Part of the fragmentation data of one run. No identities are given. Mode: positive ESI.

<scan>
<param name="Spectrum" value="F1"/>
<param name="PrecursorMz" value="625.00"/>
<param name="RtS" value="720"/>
<mz>100.076 124.087 201.046 279.092 284.295 285.298 309.278 427.338 443.334 471.365 472.369 515.392 525.375 569.403 583.390 605.404 605.906 613.427</mz>
<h>19 13 35 33 100 17 25 26 12 60 14 16 14 20 13 32 18 32</h>
</scan>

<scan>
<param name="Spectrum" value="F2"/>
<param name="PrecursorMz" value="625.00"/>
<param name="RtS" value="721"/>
<mz>100.076 201.046 279.093 284.295 285.298 309.279 427.339 443.334 471.366 515.391 525.376 569.401 583.391 605.404 605.906 613.426 617.380 617.716</mz>
<h>10 19 18 100 19 12 10 8 31 7 8 12 9 20 11 13 11 9</h>
</scan>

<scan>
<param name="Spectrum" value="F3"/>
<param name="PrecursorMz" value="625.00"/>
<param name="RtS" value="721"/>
<mz>100.076 124.087 201.047 279.094 284.295 285.298 309.278 471.366 525.375 569.402 583.392 602.703 603.041 605.404 605.905 613.426 617.380 617.716</mz>
<h>6 5 11 11 100 19 5 16 5 5 7 6 6 13 7 5 8 7</h>
</scan>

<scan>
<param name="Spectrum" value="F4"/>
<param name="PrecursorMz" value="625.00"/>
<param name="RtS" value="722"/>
<mz>172.116 201.047 279.093 284.295 285.298 415.188 573.354 573.689 583.390 583.893 588.030 588.364 588.699 602.704 603.039 603.374 605.404 605.906</mz>
<h>5 8 8 100 18 8 9 8 11 7 14 13 6 11 10 7 11 6</h>
</scan>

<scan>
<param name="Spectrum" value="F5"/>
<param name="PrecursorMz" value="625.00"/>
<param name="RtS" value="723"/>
<mz>172.115 201.047 279.094 284.295 285.299 415.189 573.355 573.688 574.023 583.391 583.893 588.029 588.365 588.699 602.705 603.039 605.405 605.907</mz>
<h>9 13 10 100 19 17 19 17 9 18 12 23 22 11 15 13 15 9</h>
</scan>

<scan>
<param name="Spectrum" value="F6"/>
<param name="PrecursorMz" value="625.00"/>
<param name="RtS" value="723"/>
<mz>172.116 201.046 284.295 285.298 415.188 558.679 559.015 573.355 573.689 574.024 583.391 583.893 588.030 588.364 588.699 602.705 603.038 605.405</mz>
<h>22 17 100 17 34 21 18 37 35 18 34 19 41 36 19 20 18 23</h>
</scan>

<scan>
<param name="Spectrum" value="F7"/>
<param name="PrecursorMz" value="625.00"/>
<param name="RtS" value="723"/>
<mz>116.053 172.115 201.046 279.093 284.294 415.188 558.679 559.013 573.354 573.688 574.022 583.390 583.892 588.029 588.363 588.699 602.704 605.404</mz>
<h>31 53 30 31 100 88 60 52 92 83 39 75 42 75 65 34 28 43</h>
</scan>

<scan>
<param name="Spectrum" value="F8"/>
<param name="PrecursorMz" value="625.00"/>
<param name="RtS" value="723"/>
<mz>116.053 172.115 279.093 284.295 415.188 544.003 558.678 559.013 559.348 573.354 573.688 574.022 583.391 583.892 588.028 588.364 588.698 605.404</mz>
<h>36 59 27 45 100 32 67 65 33 93 82 42 77 44 56 54 29 37</h>
</scan>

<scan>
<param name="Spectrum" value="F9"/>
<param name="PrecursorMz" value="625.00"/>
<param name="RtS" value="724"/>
<mz>116.053 133.086 172.115 201.047 415.188 544.004 544.338 558.679 559.013 559.346 573.354 573.689 574.023 583.391 583.893 588.029 588.364 605.405</mz>
<h>35 21 56 25 100 44 34 78 67 35 78 73 36 71 47 39 39 31</h>
</scan>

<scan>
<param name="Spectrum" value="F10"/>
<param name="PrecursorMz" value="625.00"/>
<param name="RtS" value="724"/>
<mz>116.053 133.086 172.115 415.188 544.003 544.338 544.671 558.678 559.013 559.348 573.353 573.688 574.023 583.391 583.893 588.029 588.363 605.405</mz>
<h>34 23 54 100 54 46 23 86 72 39 68 61 33 71 46 27 22 28</h>
</scan>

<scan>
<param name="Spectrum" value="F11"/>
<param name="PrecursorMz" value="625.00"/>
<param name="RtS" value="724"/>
<mz>116.053 133.086 172.115 415.188 529.327 529.662 544.003 544.337 544.672 558.678 559.012 559.346 573.353 573.688 574.023 583.390 583.892 605.404</mz>
<h>33 26 53 100 32 23 74 63 31 93 79 42 58 52 26 83 51 26</h>
</scan>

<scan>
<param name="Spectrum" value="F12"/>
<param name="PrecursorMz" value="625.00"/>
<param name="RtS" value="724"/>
<mz>116.053 133.086 172.115 415.188 529.328 529.663 544.003 544.339 544.672 558.678 559.013 559.347 573.353 573.688 574.024 583.391 583.893 605.404</mz>
<h>30 30 50 89 51 42 100 87 41 95 84 40 45 41 22 94 57 23</h>
</scan>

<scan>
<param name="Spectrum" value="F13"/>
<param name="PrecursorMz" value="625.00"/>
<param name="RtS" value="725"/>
<mz>116.053 133.086 172.115 415.188 529.328 529.662 529.997 544.002 544.338 544.671 558.678 559.013 559.348 573.353 573.689 583.391 583.892 605.403</mz>
<h>21 30 35 64 62 49 23 100 90 44 79 69 36 28 25 91 59 20</h>
</scan>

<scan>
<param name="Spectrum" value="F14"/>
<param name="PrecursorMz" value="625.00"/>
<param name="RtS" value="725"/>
<mz>133.086 172.116 177.112 415.187 514.653 514.988 529.327 529.662 529.996 544.004 544.338 544.671 558.679 559.013 559.347 583.391 583.893 584.394</mz>
<h>33 22 19 41 28 23 74 61 27 100 83 39 56 49 27 91 56 20</h>
</scan>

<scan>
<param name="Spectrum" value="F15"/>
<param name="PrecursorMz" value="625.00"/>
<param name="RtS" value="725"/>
<mz>89.060 133.086 177.112 415.188 514.652 514.987 515.322 529.328 529.662 529.997 544.003 544.338 544.671 558.678 559.013 583.391 583.893 584.393</mz>
<h>22 36 21 26 41 34 17 91 74 35 90 78 35 40 36 100 59 22</h>
</scan>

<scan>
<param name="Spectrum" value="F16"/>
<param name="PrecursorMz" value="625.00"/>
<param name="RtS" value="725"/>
<mz>89.060 133.086 177.112 201.047 514.653 514.987 515.321 529.329 529.662 529.997 544.003 544.338 544.672 558.678 559.012 583.391 583.893 584.394</mz>
<h>24 38 22 15 54 46 23 97 81 39 74 64 31 24 23 100 60 22</h>
</scan>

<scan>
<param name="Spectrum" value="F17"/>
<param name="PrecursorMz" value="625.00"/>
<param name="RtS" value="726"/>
<mz>89.060 133.086 144.077 177.112 499.977 500.312 514.653 514.987 515.322 529.328 529.662 529.996 544.003 544.338 544.672 583.391 583.893 584.394</mz>
<h>22 41 15 24 22 18 67 53 26 89 72 34 51 45 20 100 61 22</h>
</scan>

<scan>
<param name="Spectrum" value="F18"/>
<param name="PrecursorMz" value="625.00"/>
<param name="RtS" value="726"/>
<mz>89.060 133.086 166.090 177.112 188.103 499.977 500.312 514.653 514.987 515.321 529.328 529.662 529.997 544.003 544.339 583.391 583.893 584.394</mz>
<h>26 43 15 24 16 33 26 75 64 29 78 66 30 33 29 100 60 21</h>
</scan>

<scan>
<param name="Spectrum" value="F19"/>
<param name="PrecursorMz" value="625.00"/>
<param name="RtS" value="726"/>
<mz>89.060 133.086 144.077 166.090 177.112 188.103 499.977 500.311 514.652 514.987 515.321 529.328 529.663 529.996 544.003 583.391 583.892 584.393</mz>
<h>25 47 16 17 27 16 41 33 77 65 30 61 50 22 19 100 62 22</h>
</scan>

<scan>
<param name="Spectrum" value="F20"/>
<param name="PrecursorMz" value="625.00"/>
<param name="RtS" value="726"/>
<mz>89.060 133.086 144.077 166.090 177.112 188.102 485.302 499.977 500.312 514.652 514.987 515.321 529.329 529.663 529.996 583.391 583.893 584.393</mz>
<h>27 46 16 16 29 16 16 48 40 71 56 26 41 32 16 100 64 21</h>
</scan>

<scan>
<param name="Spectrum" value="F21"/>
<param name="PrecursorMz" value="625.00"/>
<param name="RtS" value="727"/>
<mz>89.060 133.086 144.077 166.089 177.113 188.103 210.116 485.303 499.978 500.311 514.653 514.988 515.322 529.328 529.662 583.391 583.893 584.395</mz>
<h>29 50 17 17 29 17 15 21 52 43 59 47 22 25 20 100 62 23</h>
</scan>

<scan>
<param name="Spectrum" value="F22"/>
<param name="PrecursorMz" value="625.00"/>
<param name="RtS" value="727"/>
<mz>89.060 133.086 144.077 166.090 177.112 188.103 210.117 485.303 499.978 500.312 514.653 514.987 583.391 583.893 584.394</mz>
<h>31 56 19 20 32 18 18 30 60 46 48 39 100 64 24</h>
</scan>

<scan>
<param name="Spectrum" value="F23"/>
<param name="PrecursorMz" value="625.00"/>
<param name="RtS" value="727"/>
<mz>89.060 133.086 144.077 166.090 177.112 188.103 485.303 499.978 500.313 514.654 514.988 583.391 583.893 584.394</mz>
<h>32 57 20 19 33 18 34 50 42 32 24 100 61 24</h>
</scan>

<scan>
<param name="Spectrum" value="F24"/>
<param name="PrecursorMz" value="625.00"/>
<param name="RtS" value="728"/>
<mz>89.060 133.086 144.077 166.090 177.112 188.103 210.116 485.303 499.978 500.312 514.653 583.391 583.893 584.395</mz>
<h>32 60 21 21 34 21 19 36 43 32 18 100 61 24</h>
</scan>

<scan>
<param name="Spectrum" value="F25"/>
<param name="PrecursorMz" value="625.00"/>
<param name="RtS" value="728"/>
<mz>89.060 133.086 144.077 166.089 177.112 188.103 210.117 485.302 499.978 500.312 583.391 583.894 584.395</mz>
<h>35 63 21 22 37 21 20 36 31 26 100 63 24</h>
</scan>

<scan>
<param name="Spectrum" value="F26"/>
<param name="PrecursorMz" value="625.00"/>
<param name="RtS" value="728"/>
<mz>89.060 133.086 144.077 166.090 177.113 188.103 210.116 232.129 485.302 499.977 583.392 583.893 584.394</mz>
<h>41 70 22 24 39 25 21 18 29 20 100 62 21</h>
</scan>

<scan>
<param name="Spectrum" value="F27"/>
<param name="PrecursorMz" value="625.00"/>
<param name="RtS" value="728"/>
<mz>89.060 133.086 144.077 166.090 177.112 188.103 210.117 221.139 232.129 485.304 583.392 583.893 584.394</mz>
<h>44 72 25 24 43 26 23 20 20 27 100 63 23</h>
</scan>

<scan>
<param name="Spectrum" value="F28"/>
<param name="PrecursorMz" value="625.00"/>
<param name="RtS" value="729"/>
<mz>89.060 133.086 144.077 166.090 177.112 188.104 210.116 221.139 232.129 485.302 583.391 583.893 584.394</mz>
<h>43 78 27 27 46 29 24 20 20 20 100 60 24</h>
</scan>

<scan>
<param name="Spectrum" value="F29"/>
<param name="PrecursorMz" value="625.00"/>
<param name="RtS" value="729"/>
<mz>89.060 133.086 144.077 166.090 177.112 188.103 210.116 221.139 232.129 583.391 583.893 584.392 606.395</mz>
<h>50 89 30 30 52 30 24 23 21 100 63 27 29</h>
</scan>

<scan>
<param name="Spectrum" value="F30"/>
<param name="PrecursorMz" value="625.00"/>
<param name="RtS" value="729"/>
<mz>89.060 133.086 144.077 166.090 177.112 188.104 210.116 221.138 232.129 583.391 583.893 584.391 606.393 606.896</mz>
<h>57 96 34 35 57 36 26 25 24 100 64 30 56 34</h>
</scan>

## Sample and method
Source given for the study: cover crops
Material: root exudate
Setting: hydroponic
Method: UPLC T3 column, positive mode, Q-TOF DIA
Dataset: CoverCrop RootExudates LCMS/MS DIA
MassIVE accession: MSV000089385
